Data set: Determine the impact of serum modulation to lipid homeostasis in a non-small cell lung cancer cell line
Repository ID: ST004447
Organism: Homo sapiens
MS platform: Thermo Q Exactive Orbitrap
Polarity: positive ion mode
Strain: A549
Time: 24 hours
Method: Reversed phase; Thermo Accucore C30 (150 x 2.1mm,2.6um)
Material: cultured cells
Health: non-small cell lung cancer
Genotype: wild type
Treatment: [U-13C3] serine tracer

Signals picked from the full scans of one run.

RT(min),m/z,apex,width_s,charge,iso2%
28.75,297.082,6.6e5,893,-,-
28.75,322.176,9.5e4,5,-,-
28.81,995.896,3.1e5,9,1,28
28.82,724.696,2.8e5,8,1,-
28.83,369.351,1.6e5,11,-,-
28.83,602.589,1.4e5,344,-,-
28.86,776.728,1.8e5,9,1,-
28.90,556.173,2.0e5,751,-,-
28.94,355.368,1.2e5,516,-,-
28.95,969.881,1.8e5,8,1,-
28.96,967.935,1.1e5,8,-,-
29.00,417.228,5.1e5,875,-,-
29.00,269.189,1.5e5,622,-,-
29.01,225.060,1.0e5,403,-,-
29.02,269.069,1.1e5,637,-,-
29.02,588.176,8.9e4,373,-,-
29.02,836.841,8.2e4,10,1,-
29.04,313.273,9.4e4,419,-,-
29.05,339.345,6.7e5,829,-,-
29.05,266.159,2.7e5,928,-,-
29.06,481.443,2.8e5,496,-,-
29.07,311.164,1.1e5,622,-,-
29.07,621.598,1.0e5,459,-,-
29.07,925.270,8.7e4,220,-,-
29.08,269.153,1.4e5,614,-,-
29.16,716.199,1.9e5,484,-,-
29.16,406.138,1.7e5,830,-,-
29.16,321.315,9.0e4,530,-,-
29.21,273.184,8.8e4,490,-,-
29.22,232.075,3.1e5,740,-,-
29.22,419.315,1.1e5,650,-,-
29.23,1004.958,2.0e5,10,1,-
29.25,250.086,2.8e5,789,-,-
29.25,394.196,1.3e5,696,-,-
29.26,225.043,6.0e5,830,-,-
29.27,336.326,9.6e4,414,-,-
29.27,285.148,8.3e4,316,-,-
29.28,240.232,9.6e4,416,-,-
29.28,594.601,8.4e4,462,-,-
29.29,322.176,9.8e4,10,-,-
